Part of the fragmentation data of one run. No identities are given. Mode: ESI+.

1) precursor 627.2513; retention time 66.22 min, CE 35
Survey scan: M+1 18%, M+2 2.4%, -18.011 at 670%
289.0984 = 2; 461.2907 = 2;
478.4856 = 9; 479.2203 = 14;
497.2221 = 100; 551.2794 = 20;
563.2482 = 3; 609.2928 = 8

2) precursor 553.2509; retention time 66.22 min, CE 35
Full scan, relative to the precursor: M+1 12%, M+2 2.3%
180.9508 = 3; 190.9236 = 13;
243.1485 = 4; 373.3967 = 6;
404.4822 = 13; 405.3320 = 100;
422.0854 = 8; 423.2337 = 35;
430.9649 = 4; 459.1011 = 7;
477.2976 = 7; 488.4275 = 2;
489.2136 = 2; 504.3376 = 3;
507.0803 = 2; 509.2612 = 4;
521.2197 = 4; 534.5440 = 9;
535.4117 = 20; 544.0561 = 4

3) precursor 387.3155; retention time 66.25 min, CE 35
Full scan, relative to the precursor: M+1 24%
177.0558 = 7; 189.0419 = 16;
190.0608 = 3; 201.2274 = 3;
285.2614 = 3; 327.2913 = 100;
328.2728 = 50

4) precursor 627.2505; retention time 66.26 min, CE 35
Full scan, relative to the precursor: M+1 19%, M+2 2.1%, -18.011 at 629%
289.1914 = 2; 478.4155 = 5;
479.3015 = 15; 496.5394 = 8;
497.2308 = 100; 551.2566 = 22;
609.4139 = 5

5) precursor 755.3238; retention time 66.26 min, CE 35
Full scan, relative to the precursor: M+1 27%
383.2883 = 3; 477.3374 = 10;
513.2023 = 3; 589.4575 = 3;
606.5649 = 21; 607.3933 = 100;
625.4142 = 18; 737.4079 = 6

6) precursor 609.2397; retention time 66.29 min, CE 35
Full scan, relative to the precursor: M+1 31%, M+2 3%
505.1486 = 6; 506.3123 = 7;
533.1223 = 100; 534.1922 = 93;
591.2293 = 11; 592.2795 = 8

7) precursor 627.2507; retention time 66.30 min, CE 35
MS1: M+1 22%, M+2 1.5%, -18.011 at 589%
289.2367 = 2; 461.3237 = 2;
478.4972 = 3; 479.3174 = 16;
496.4920 = 9; 497.2533 = 100;
498.2762 = 2; 550.4484 = 2;
551.4225 = 24; 609.4006 = 5

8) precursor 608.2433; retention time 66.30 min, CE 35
271.0520 = 5; 272.1994 = 4;
476.2431 = 4; 504.2639 = 8;
505.2872 = 5; 532.1397 = 100;
533.2042 = 44; 589.5753 = 4;
590.3878 = 8

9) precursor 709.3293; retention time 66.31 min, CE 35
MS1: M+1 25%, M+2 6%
209.1120 = 5; 217.9408 = 3;
219.1482 = 4; 221.0616 = 5;
235.2736 = 2; 257.2821 = 2;
261.3211 = 2; 275.1685 = 4;
326.2733 = 2; 359.2670 = 54;
385.2689 = 10; 386.2501 = 2;
402.7156 = 3; 403.3551 = 14;
483.7111 = 2; 511.2841 = 4;
515.3278 = 3; 561.4300 = 18;
573.2132 = 2; 578.7028 = 32;
579.4150 = 100; 619.4990 = 2;
645.2831 = 2; 651.3663 = 4;
658.3959 = 4; 663.3524 = 2;
691.2468 = 8

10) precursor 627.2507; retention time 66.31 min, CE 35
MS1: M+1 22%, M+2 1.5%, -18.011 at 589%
289.1957 = 5; 479.0986 = 13;
480.2360 = 15; 497.2361 = 100;
498.3077 = 90; 551.3117 = 15;
552.4255 = 26; 609.2083 = 6;
610.3256 = 6

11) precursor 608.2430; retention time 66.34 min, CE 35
271.1039 = 8; 272.1891 = 5;
476.0594 = 7; 504.2925 = 5;
505.2440 = 2; 532.1301 = 100;
533.1417 = 43; 589.6655 = 3;
590.3429 = 14; 598.8315 = 2

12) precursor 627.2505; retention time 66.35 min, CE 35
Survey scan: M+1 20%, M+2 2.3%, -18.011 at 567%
288.9703 = 3; 367.0854 = 2;
461.2494 = 2; 462.2528 = 3;
479.2086 = 16; 480.2589 = 11;
497.2138 = 100; 498.2343 = 77;
551.3559 = 15; 552.3416 = 15;
563.3558 = 2; 609.4726 = 5;
610.3722 = 3

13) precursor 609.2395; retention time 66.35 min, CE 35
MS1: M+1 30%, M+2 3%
463.3021 = 3; 481.1669 = 4;
506.4409 = 3; 507.3889 = 6;
533.1092 = 6; 534.3387 = 35;
535.2075 = 100; 592.4156 = 4;
593.2342 = 10

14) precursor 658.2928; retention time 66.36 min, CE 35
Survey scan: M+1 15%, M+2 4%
367.2806 = 10; 397.3530 = 25;
416.3949 = 12; 478.3273 = 22;
492.0690 = 11; 528.1474 = 23;
537.5679 = 12; 568.4986 = 14;
583.5785 = 21; 585.4492 = 14;
593.3514 = 9; 626.0196 = 58;
637.1263 = 8; 639.6476 = 100;
640.5115 = 39; 649.1145 = 56

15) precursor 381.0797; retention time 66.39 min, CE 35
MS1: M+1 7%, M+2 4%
122.9239 = 35; 132.9242 = 3;
184.8671 = 2; 201.0426 = 18;
217.0810 = 2; 219.1491 = 8;
225.0155 = 3; 259.2756 = 8;
265.0533 = 3; 277.1148 = 5;
281.3092 = 2; 291.3088 = 22;
293.2606 = 5; 294.2548 = 2;
295.1451 = 3; 303.1945 = 3;
306.3663 = 4; 307.2571 = 3;
309.2651 = 19; 321.1394 = 5;
323.2280 = 4; 328.1608 = 6;
328.9393 = 4; 332.1512 = 6;
335.3584 = 5; 336.8881 = 4;
338.3488 = 2; 345.3381 = 5;
349.3122 = 4; 353.2817 = 5;
359.2306 = 3; 361.0324 = 3;
363.2470 = 100; 363.8555 = 3;
364.9914 = 3

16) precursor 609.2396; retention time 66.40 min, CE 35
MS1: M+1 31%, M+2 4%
463.2806 = 4; 506.1682 = 3;
507.3061 = 8; 517.2788 = 2;
533.4485 = 11; 534.4776 = 34;
535.2771 = 100; 592.4685 = 3;
593.2209 = 12

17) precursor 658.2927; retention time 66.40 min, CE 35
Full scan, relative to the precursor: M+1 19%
330.3776 = 9; 333.0601 = 5;
386.0532 = 5; 449.8253 = 5;
482.0820 = 12; 491.4123 = 8;
497.5579 = 11; 526.2027 = 9;
527.4830 = 9; 534.2663 = 8;
541.4903 = 14; 547.0373 = 14;
558.8492 = 9; 561.4612 = 11;
572.5229 = 9; 583.9429 = 11;
592.3077 = 5; 593.1703 = 7;
597.4965 = 14; 599.2247 = 8;
600.3297 = 7; 608.2453 = 29;
611.7779 = 16; 626.6601 = 16;
631.1551 = 6; 637.2925 = 10;
639.7337 = 100; 640.4562 = 37;
648.6844 = 6

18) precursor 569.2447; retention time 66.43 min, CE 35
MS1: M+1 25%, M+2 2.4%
179.0148 = 22; 181.0398 = 3;
241.1221 = 3; 247.0002 = 3;
273.1622 = 3; 277.1251 = 4;
291.0237 = 17; 293.1871 = 3;
308.3578 = 9; 309.0520 = 100;
325.9977 = 9; 327.1198 = 93;
376.9847 = 4; 389.3900 = 6;
403.3378 = 6; 405.3279 = 6;
420.7101 = 6; 421.3798 = 20;
438.5063 = 3; 439.2961 = 10;
447.3302 = 2; 449.3731 = 3;
467.3702 = 3; 469.5212 = 2;
475.3767 = 9; 492.2415 = 4;
493.2650 = 9; 495.4756 = 4;
503.3814 = 2; 523.3777 = 9;
524.6676 = 10; 525.4479 = 54;
533.4299 = 4; 550.5198 = 24;
551.3969 = 75; 559.4838 = 4

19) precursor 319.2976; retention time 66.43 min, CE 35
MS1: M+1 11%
265.3596 = 4; 282.6843 = 3;
283.3717 = 42; 301.3014 = 100

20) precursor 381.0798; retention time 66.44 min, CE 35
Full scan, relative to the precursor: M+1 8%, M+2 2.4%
122.9740 = 12; 129.0287 = 2;
137.0259 = 2; 139.0205 = 2;
141.1705 = 2; 147.0572 = 2;
153.0259 = 2; 201.0152 = 13;
209.1685 = 4; 211.2145 = 4;
219.0468 = 6; 227.2794 = 2;
245.0987 = 3; 251.2450 = 5;
253.1859 = 4; 258.9854 = 9;
276.8188 = 2; 283.0987 = 3;
291.2679 = 8; 293.2333 = 4;
295.0021 = 4; 302.9503 = 6;
307.2920 = 4; 319.3368 = 3;
335.0507 = 8; 340.1992 = 2;
345.2428 = 13; 348.9499 = 2;
353.2546 = 5; 360.2043 = 2;
363.3825 = 100; 371.0320 = 4;
372.2944 = 6

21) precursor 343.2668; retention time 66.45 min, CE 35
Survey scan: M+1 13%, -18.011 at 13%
307.3494 = 3; 325.1679 = 100

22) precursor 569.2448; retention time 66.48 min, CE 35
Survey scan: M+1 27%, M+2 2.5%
178.9063 = 21; 257.2325 = 3;
275.0963 = 3; 291.1573 = 18;
308.0737 = 10; 309.1558 = 100;
317.2628 = 4; 326.1332 = 14;
327.0703 = 84; 333.2589 = 3;
377.1883 = 5; 389.2701 = 9;
403.2542 = 10; 405.2526 = 8;
407.4869 = 3; 420.2622 = 3;
421.2363 = 18; 439.3101 = 6;
447.2130 = 5; 449.4398 = 3;
451.2726 = 2; 453.3140 = 2;
465.2806 = 2; 475.2763 = 6;
492.3865 = 3; 493.3953 = 9;
494.6048 = 3; 504.3306 = 2;
507.4614 = 4; 522.9792 = 6;
524.4907 = 15; 525.3582 = 90;
533.2617 = 3; 550.4830 = 16;
551.3910 = 66; 560.3824 = 2

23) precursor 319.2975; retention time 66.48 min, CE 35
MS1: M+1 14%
265.2859 = 5; 283.2866 = 44;
301.2547 = 100

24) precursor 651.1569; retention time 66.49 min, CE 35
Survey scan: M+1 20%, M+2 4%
271.0690 = 100; 403.3436 = 3;
433.1362 = 6; 475.2861 = 4;
501.1428 = 3; 519.2286 = 66;
565.2408 = 6; 633.0642 = 5

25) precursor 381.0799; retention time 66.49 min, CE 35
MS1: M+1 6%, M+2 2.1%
110.8703 = 3; 112.9119 = 2;
122.8566 = 6; 136.8425 = 4;
158.9274 = 5; 170.8881 = 3;
186.9216 = 3; 201.0816 = 11;
209.1266 = 7; 210.9557 = 3;
219.1032 = 12; 247.2004 = 2;
249.0633 = 3; 257.1889 = 4;
259.0809 = 9; 261.2687 = 5;
277.8494 = 2; 297.1471 = 3;
310.8123 = 3; 312.9725 = 3;
317.3202 = 3; 323.2051 = 2;
325.2468 = 4; 334.8927 = 2;
340.3931 = 2; 342.0193 = 5;
350.8319 = 9; 353.3865 = 6;
359.9348 = 2; 362.4310 = 33;
363.3261 = 100; 363.9833 = 3;
373.2443 = 5

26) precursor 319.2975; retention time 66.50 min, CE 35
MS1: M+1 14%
283.2701 = 41; 284.3139 = 32;
301.2900 = 100; 302.3467 = 73

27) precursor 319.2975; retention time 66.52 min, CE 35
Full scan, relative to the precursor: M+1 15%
265.3215 = 5; 283.2845 = 43;
301.2811 = 100

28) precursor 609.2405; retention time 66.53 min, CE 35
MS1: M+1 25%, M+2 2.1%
505.1419 = 7; 533.1358 = 100;
537.3184 = 2; 563.3631 = 2;
591.3043 = 8

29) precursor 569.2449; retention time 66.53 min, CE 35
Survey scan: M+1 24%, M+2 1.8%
176.8849 = 2; 179.0037 = 14;
259.1386 = 3; 273.1240 = 2;
276.9156 = 3; 279.1573 = 2;
291.2147 = 10; 309.0056 = 70;
317.2222 = 3; 326.1487 = 9;
327.0466 = 59; 371.2051 = 2;
377.1443 = 2; 389.4136 = 5;
403.2523 = 5; 405.3969 = 3;
406.3232 = 3; 421.2534 = 17;
439.1134 = 5; 447.1339 = 3;
449.3676 = 7; 451.4368 = 3;
469.3557 = 4; 475.4852 = 5;
492.3683 = 3; 493.3606 = 8;
495.2198 = 2; 507.4976 = 4;
523.8284 = 6; 524.7044 = 22;
525.3499 = 100; 533.4138 = 3;
550.5060 = 16; 551.3149 = 50;
559.5306 = 11; 560.4011 = 3

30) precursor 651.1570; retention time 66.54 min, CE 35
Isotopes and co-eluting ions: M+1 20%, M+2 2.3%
271.1420 = 100; 433.1463 = 6;
475.1468 = 4; 519.1286 = 71;
565.0999 = 6; 633.1009 = 3

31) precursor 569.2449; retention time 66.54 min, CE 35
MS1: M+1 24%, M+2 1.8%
179.0734 = 5; 180.9203 = 2;
259.1804 = 2; 273.1110 = 2;
309.0494 = 24; 310.0809 = 5;
327.0595 = 23; 328.1157 = 4;
389.3144 = 3; 403.2717 = 3;
404.3015 = 2; 405.3370 = 3;
421.3568 = 7; 422.3336 = 3;
449.3495 = 3; 453.3262 = 3;
467.3975 = 2; 469.1971 = 2;
475.4379 = 6; 493.3596 = 7;
494.3713 = 2; 525.3477 = 100;
526.3383 = 27; 551.3129 = 45;
552.3477 = 14; 560.3492 = 2;
561.1387 = 4

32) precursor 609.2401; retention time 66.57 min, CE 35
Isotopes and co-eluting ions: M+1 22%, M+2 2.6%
505.2889 = 7; 533.1492 = 100;
537.3300 = 2; 563.3116 = 4;
591.2868 = 8

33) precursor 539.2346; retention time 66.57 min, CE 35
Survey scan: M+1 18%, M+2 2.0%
181.0533 = 2; 391.2501 = 100;
409.1833 = 12; 463.2927 = 7;
521.1179 = 4

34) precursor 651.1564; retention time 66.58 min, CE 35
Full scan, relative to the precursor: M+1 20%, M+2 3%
271.1396 = 100; 433.1089 = 5;
475.1981 = 4; 501.2730 = 3;
502.3907 = 3; 519.1852 = 61;
565.1600 = 5; 633.3862 = 4

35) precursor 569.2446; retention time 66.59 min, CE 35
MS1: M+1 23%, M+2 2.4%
178.9742 = 5; 291.1752 = 3;
309.0854 = 18; 310.0848 = 5;
327.1076 = 16; 328.0646 = 3;
389.2574 = 4; 403.3412 = 3;
421.3613 = 10; 422.3589 = 3;
439.1048 = 4; 449.4373 = 5;
451.3525 = 2; 475.3738 = 4;
476.3491 = 3; 493.3309 = 10;
494.4163 = 3; 507.3831 = 2;
523.3484 = 3; 525.2918 = 100;
526.3823 = 28; 551.3146 = 41;
552.3121 = 14; 560.4844 = 2

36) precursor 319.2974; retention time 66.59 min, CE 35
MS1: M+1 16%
265.2915 = 5; 283.2698 = 39;
301.3352 = 100; 302.3605 = 81

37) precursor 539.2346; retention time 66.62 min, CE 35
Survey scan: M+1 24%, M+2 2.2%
391.2339 = 100; 409.0555 = 11;
463.2626 = 8; 521.2507 = 3

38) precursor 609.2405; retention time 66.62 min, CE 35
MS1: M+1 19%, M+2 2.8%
461.2405 = 3; 505.1643 = 6;
533.1443 = 100; 537.3613 = 6;
563.2628 = 11; 591.2484 = 11

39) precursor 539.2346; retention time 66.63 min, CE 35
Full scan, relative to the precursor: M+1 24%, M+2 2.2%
180.9655 = 3; 311.1952 = 2;
391.2404 = 100; 392.3046 = 92;
409.1025 = 14; 410.1853 = 10;
463.1689 = 7; 464.3822 = 10;
521.3804 = 3; 522.3017 = 3

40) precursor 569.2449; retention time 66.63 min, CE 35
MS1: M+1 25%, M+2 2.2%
178.9643 = 5; 241.1379 = 2;
279.2695 = 2; 291.1920 = 4;
309.0121 = 20; 310.1347 = 5;
327.1069 = 16; 328.1381 = 2;
403.2965 = 2; 404.4229 = 3;
405.2556 = 3; 406.3340 = 2;
421.2899 = 7; 422.3945 = 4;
439.4465 = 3; 469.4222 = 2;
475.2742 = 5; 493.2967 = 7;
494.3817 = 3; 507.3416 = 2;
525.3062 = 100; 526.3671 = 24;
533.4687 = 3; 551.3113 = 33;
552.3142 = 13; 560.2040 = 2;
561.2402 = 3

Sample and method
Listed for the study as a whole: Petroselinum crispum, blank sample
Mass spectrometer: LTQ-FT (Thermo Fisher Scientific)
This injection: organism: Petroselinum crispum; cultivar: Paramount; treatment: cultivation shelf grown, 15N labeled; tissue: root
Data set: LC-MS analysis of parsley
Repository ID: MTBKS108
